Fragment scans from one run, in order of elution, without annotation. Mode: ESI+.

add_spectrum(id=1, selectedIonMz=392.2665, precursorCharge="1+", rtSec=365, peak_list={149.0229: 0.015, 223.1533: 0.013, 289.2009: 0.156, 290.2042: 0.095, 292.2004: 1.000, 307.2111: 0.389, 308.2145: 0.263, 334.2098: 0.014, 373.2578: 0.118, 374.2621: 0.122})

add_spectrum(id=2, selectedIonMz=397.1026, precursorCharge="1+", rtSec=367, peak_list={123.0417: 0.354, 128.9533: 0.664, 135.1306: 0.325, 140.1417: 0.382, 164.8946: 0.318, 222.9234: 0.312, 265.1766: 0.641, 266.9401: 0.439, 277.1291: 0.349, 309.1645: 0.573, 323.2175: 0.708, 333.0027: 0.323, 337.2339: 0.406, 350.2278: 1.000, 358.1097: 0.287, 378.3032: 0.327})

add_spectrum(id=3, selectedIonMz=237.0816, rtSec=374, peak_list={69.0899: 0.015, 109.1432: 0.013, 115.0249: 0.193, 123.1121: 0.024, 135.0099: 0.014, 149.1587: 0.021, 151.1184: 0.012, 161.0756: 0.020, 163.1107: 0.032, 177.1431: 0.029, 179.1189: 0.068, 181.1578: 0.017, 191.1387: 0.034, 195.0399: 0.617, 195.8273: 0.017, 201.1569: 0.027, 219.1264: 1.000, 219.9104: 0.035})

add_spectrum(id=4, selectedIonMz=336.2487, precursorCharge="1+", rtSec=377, peak_list={111.1244: 0.021, 138.0371: 0.018, 169.1833: 0.130, 222.1811: 0.024, 223.1566: 0.024, 230.2561: 0.021, 252.2126: 0.131, 259.2082: 0.026, 276.2451: 0.021, 277.1413: 0.020, 278.2761: 0.045, 289.2682: 0.035, 290.2545: 0.054, 294.2234: 0.046, 300.3495: 0.065, 308.2529: 0.079, 318.2596: 1.000, 319.2189: 0.234})

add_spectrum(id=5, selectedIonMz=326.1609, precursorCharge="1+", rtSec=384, peak_list={207.0935: 0.060, 219.0370: 0.149, 225.1475: 0.100, 243.1141: 0.378, 244.1037: 0.057, 251.0327: 0.071, 252.1844: 0.093, 263.1743: 0.055, 267.1169: 0.059, 268.1504: 0.061, 281.1538: 0.093, 290.1999: 0.177, 291.2122: 0.116, 294.1830: 0.063, 298.1987: 0.062, 307.3538: 0.158, 308.1895: 1.000, 309.2492: 0.710})

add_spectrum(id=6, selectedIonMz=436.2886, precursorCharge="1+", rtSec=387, peak_list={160.0500: 0.095, 292.2741: 0.089, 323.0681: 0.049, 349.2486: 0.050, 365.2503: 0.043, 373.2500: 0.706, 376.2011: 0.116, 377.2850: 0.075, 378.2709: 0.500, 379.2732: 0.079, 390.2859: 0.064, 391.2914: 0.232, 392.3212: 0.201, 401.3755: 0.092, 404.3234: 0.041, 406.2546: 0.054, 418.2575: 1.000, 419.2711: 0.419})

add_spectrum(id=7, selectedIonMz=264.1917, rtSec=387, peak_list={149.0592: 0.029, 150.0625: 0.025, 183.0795: 0.007, 189.0904: 0.007, 190.0942: 0.007, 222.9756: 0.018, 232.1323: 0.010, 246.1841: 0.006, 247.1681: 0.015, 264.1923: 1.000})

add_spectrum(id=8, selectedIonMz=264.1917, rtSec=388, peak_list={141.0714: 0.055, 149.0293: 0.241, 150.0406: 0.219, 180.1472: 0.055, 189.2076: 0.083, 190.1013: 0.128, 201.0821: 0.073, 205.1584: 0.071, 206.1926: 0.057, 218.0870: 0.100, 219.2227: 0.055, 222.1342: 0.062, 229.1248: 0.148, 232.2018: 0.186, 236.1079: 0.270, 245.2075: 0.152, 246.1721: 0.862, 247.1719: 1.000})

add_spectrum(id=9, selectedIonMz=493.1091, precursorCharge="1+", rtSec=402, peak_list={267.0271: 0.134, 292.1860: 0.166, 293.2633: 0.124, 348.2085: 0.266, 380.2300: 0.091, 392.3515: 0.284, 393.3449: 0.506, 394.2847: 0.137, 407.9831: 0.203, 433.1631: 0.346, 435.3477: 0.306, 449.0684: 0.078, 457.3813: 0.099, 461.3014: 0.165, 474.4946: 0.369, 475.4279: 1.000, 476.4105: 0.179, 484.5192: 0.221})

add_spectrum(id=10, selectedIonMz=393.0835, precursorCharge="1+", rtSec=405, peak_list={141.1318: 0.073, 149.1651: 0.049, 222.2093: 0.068, 292.1548: 0.064, 293.1430: 0.118, 308.2667: 0.058, 318.2189: 0.140, 331.3185: 0.129, 334.2552: 0.169, 335.1274: 0.063, 336.3018: 0.375, 337.0903: 0.288, 338.0639: 0.529, 348.3354: 0.108, 349.4000: 0.206, 350.1871: 0.054, 376.2916: 0.898, 377.3007: 1.000})

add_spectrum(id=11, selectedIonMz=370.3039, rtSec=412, peak_list={195.0815: 0.194, 238.2572: 0.063, 239.2274: 0.075, 251.1959: 0.074, 255.2319: 0.128, 286.1971: 0.138, 293.2083: 0.078, 296.3280: 0.079, 310.2880: 0.294, 311.1843: 0.119, 312.3523: 0.146, 313.3771: 0.078, 328.3994: 0.153, 329.0775: 0.415, 334.2694: 1.000, 335.3249: 0.113, 352.2191: 0.925, 353.3335: 0.525})

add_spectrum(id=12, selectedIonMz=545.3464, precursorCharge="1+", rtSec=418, peak_list={170.0954: 0.638, 353.3188: 0.678, 357.2799: 0.276, 369.2326: 0.602, 376.3196: 1.000, 413.3847: 0.325, 429.3534: 0.653, 457.2892: 0.573, 463.3943: 0.314, 471.2987: 0.895, 485.1189: 0.996, 487.3573: 0.488, 501.3292: 0.297, 510.1591: 0.277, 523.3495: 0.341, 526.7509: 0.416, 527.5978: 0.904, 528.4340: 0.611})

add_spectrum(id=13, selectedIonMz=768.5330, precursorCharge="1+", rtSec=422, peak_list={376.3343: 0.830, 392.3333: 0.566, 465.4168: 0.407, 611.0817: 0.317, 627.7216: 0.341, 670.6315: 0.781, 672.4413: 0.282, 684.2748: 0.315, 691.5959: 0.311, 706.3293: 0.287, 710.0133: 0.306, 711.1495: 1.000, 725.2095: 0.261, 749.9643: 0.354, 750.8710: 0.596, 751.5835: 0.944, 757.5414: 0.416, 759.7936: 0.363})

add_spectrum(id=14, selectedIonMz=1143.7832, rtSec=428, peak_list={790.8466: 0.125, 804.5492: 0.167, 810.3417: 0.019, 813.6456: 0.067, 816.3837: 0.038, 837.5314: 0.058, 860.2446: 0.054, 951.9683: 0.146, 1004.3719: 0.149, 1016.7930: 0.077, 1026.2246: 0.039, 1041.0957: 0.073, 1057.3552: 0.061, 1058.4324: 0.145, 1090.6565: 0.055, 1097.5918: 0.132, 1107.5310: 0.142, 1135.0085: 1.000})

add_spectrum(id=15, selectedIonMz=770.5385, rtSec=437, peak_list={179.0532: 0.182, 395.3926: 0.190, 471.3900: 0.219, 529.0538: 0.194, 531.3467: 0.288, 614.2371: 0.311, 618.7878: 0.216, 634.8661: 0.235, 649.3427: 0.203, 685.2516: 0.292, 696.2778: 0.200, 708.5204: 0.235, 710.3090: 0.292, 712.7251: 0.267, 732.5379: 0.201, 735.4545: 0.413, 752.4066: 0.729, 753.4585: 1.000})

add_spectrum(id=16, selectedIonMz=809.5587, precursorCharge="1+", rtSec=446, peak_list={207.9607: 0.326, 416.3419: 0.117, 432.6819: 0.131, 433.3834: 0.233, 434.3267: 1.000, 459.5344: 0.138, 528.4785: 0.111, 603.7357: 0.190, 624.5845: 0.131, 655.6354: 0.122, 723.7120: 0.594, 733.6523: 0.143, 749.3687: 0.173, 765.4294: 0.272, 774.4437: 0.152, 792.3240: 0.255, 793.3267: 0.114, 801.5572: 0.193})

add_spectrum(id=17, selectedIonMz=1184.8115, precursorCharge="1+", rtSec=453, peak_list={395.1463: 0.431, 604.8128: 0.359, 700.1313: 0.301, 815.4896: 0.399, 856.3875: 0.483, 871.2822: 0.631, 872.4866: 0.659, 874.0435: 0.266, 1040.0278: 0.342, 1080.5554: 0.274, 1099.8828: 0.443, 1105.0608: 0.469, 1123.0682: 0.534, 1124.3839: 0.226, 1140.9897: 0.676, 1154.5524: 0.306, 1163.0081: 0.765, 1170.0516: 1.000})

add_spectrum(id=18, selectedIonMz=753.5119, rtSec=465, peak_list={376.2759: 0.647, 377.3086: 1.000, 378.2926: 0.633})

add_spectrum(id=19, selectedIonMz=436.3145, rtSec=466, peak_list={195.1673: 0.049, 316.0096: 0.052, 323.9632: 0.035, 334.1697: 0.031, 351.0088: 0.077, 358.1437: 0.057, 369.2827: 0.032, 376.3160: 0.248, 377.3183: 1.000, 378.3228: 0.376, 380.3065: 0.037, 394.2025: 0.039, 400.2998: 0.039, 401.3341: 0.048, 405.0879: 0.040, 418.2831: 0.361, 419.3019: 0.250, 428.2106: 0.073})

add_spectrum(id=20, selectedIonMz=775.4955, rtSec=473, peak_list={398.2745: 0.575, 399.2715: 1.000, 400.2784: 0.624})

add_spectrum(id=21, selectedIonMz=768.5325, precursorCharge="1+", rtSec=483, peak_list={376.4224: 0.755, 392.3508: 0.156, 393.3649: 1.000, 395.4817: 0.068, 465.3741: 0.227, 475.1496: 0.072, 527.7073: 0.077, 641.2825: 0.128, 670.6559: 0.106, 683.3184: 0.079, 687.9852: 0.082, 702.2142: 0.067, 705.7641: 0.071, 724.3137: 0.111, 729.9910: 0.124, 750.2280: 0.072, 751.4744: 0.951, 752.1538: 0.092})

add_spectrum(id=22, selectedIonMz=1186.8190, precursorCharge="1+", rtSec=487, peak_list={605.5914: 0.222, 769.5704: 0.181, 787.4984: 0.254, 860.7675: 0.227, 883.4932: 0.235, 902.3367: 0.692, 1040.2655: 0.210, 1070.0992: 0.458, 1093.9410: 0.256, 1099.7749: 0.783, 1101.1838: 0.329, 1102.4030: 1.000, 1123.9927: 0.218, 1126.5269: 0.227, 1127.5563: 0.237, 1142.8320: 0.744, 1172.1829: 0.359, 1178.2452: 0.441})

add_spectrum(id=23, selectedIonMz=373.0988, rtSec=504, peak_list={122.9816: 0.124, 235.0154: 0.121, 260.1875: 0.200, 291.9698: 0.131, 302.1277: 0.142, 310.2171: 0.150, 315.1956: 0.147, 316.2456: 0.173, 327.3332: 0.258, 331.3082: 0.156, 334.2198: 0.306, 336.2714: 0.123, 337.2522: 0.204, 341.2217: 0.193, 354.2783: 0.216, 355.1892: 0.973, 356.1626: 1.000, 364.3915: 0.218})

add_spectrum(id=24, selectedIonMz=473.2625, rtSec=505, peak_list={97.0616: 0.182, 347.1717: 0.144, 355.3040: 0.126, 374.3382: 0.684, 376.2699: 0.181, 388.2238: 0.102, 389.1516: 0.120, 391.2089: 0.124, 399.1284: 0.129, 410.4441: 0.100, 413.2670: 0.304, 415.2448: 0.447, 417.3695: 0.439, 429.7671: 0.093, 437.3329: 0.151, 455.1642: 1.000, 456.2756: 0.669, 464.7540: 0.093})

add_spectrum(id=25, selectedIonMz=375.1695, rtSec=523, peak_list={209.2120: 0.012, 263.0451: 0.039, 293.2482: 0.086, 302.1944: 0.050, 319.1102: 1.000, 320.0056: 0.010, 357.2905: 0.031, 358.2536: 0.085})

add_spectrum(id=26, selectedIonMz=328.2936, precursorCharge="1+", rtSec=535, peak_list={98.9837: 0.360, 102.0681: 0.163, 105.0328: 0.462, 149.0595: 0.442, 150.0627: 0.354, 179.1036: 0.665, 180.1076: 0.667, 189.1975: 0.163, 195.0355: 0.208, 205.0855: 0.468, 206.0886: 1.000, 226.8856: 0.699, 240.1635: 0.224, 273.8135: 0.206, 310.1512: 0.622, 311.1621: 0.189, 311.2363: 0.244, 312.8059: 0.189})

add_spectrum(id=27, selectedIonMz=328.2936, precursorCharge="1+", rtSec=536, peak_list={149.0773: 0.098, 150.1359: 0.074, 170.1683: 0.058, 202.2097: 0.065, 205.0995: 0.107, 206.1671: 0.247, 240.2292: 0.198, 251.0115: 0.153, 253.0538: 0.242, 254.1995: 0.065, 256.2561: 0.097, 282.2987: 0.110, 284.3279: 0.061, 286.1953: 0.063, 292.3050: 0.120, 293.2850: 0.113, 310.2801: 1.000, 311.2355: 0.737})

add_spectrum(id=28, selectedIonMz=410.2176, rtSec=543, peak_list={171.1531: 0.087, 254.2079: 0.096, 281.2575: 0.086, 310.2049: 0.078, 326.1371: 0.086, 327.2028: 0.318, 328.1183: 0.089, 336.1553: 0.309, 350.1995: 0.173, 351.2317: 0.121, 352.2949: 0.069, 353.2072: 0.090, 357.3612: 0.103, 374.1713: 0.098, 375.3241: 0.121, 391.2741: 0.211, 392.2474: 1.000, 393.2760: 0.944})

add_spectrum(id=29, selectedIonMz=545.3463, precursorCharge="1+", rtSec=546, peak_list={170.2112: 0.267, 313.2755: 0.156, 385.3610: 0.144, 399.2668: 0.124, 413.4645: 0.241, 451.5356: 0.165, 460.1986: 0.495, 469.2216: 0.291, 471.4084: 0.378, 485.3294: 0.762, 487.2547: 0.494, 501.3046: 0.204, 509.3640: 0.125, 510.3576: 0.234, 519.7703: 0.122, 527.4096: 1.000, 528.4246: 0.445, 545.3408: 0.914})

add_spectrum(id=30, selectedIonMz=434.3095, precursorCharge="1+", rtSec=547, peak_list={91.0850: 0.093, 98.9838: 0.109, 128.9530: 0.088, 154.9081: 0.068, 164.9201: 0.245, 193.1318: 0.065, 208.8121: 0.072, 216.1227: 0.079, 244.9955: 0.186, 249.1589: 0.095, 350.2408: 0.157, 370.1496: 0.074, 376.2576: 1.000, 377.0864: 0.181, 416.2867: 0.295, 434.3125: 0.295})

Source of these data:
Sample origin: Homo sapiens
Acquired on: LTQ Orbitrap Velos
Material: Calu-3 2B4 cells
Time: 24 hours
Treatment: MERS-CoV delta4b mutant infection
Method: lipidomics, positive mode
Dataset: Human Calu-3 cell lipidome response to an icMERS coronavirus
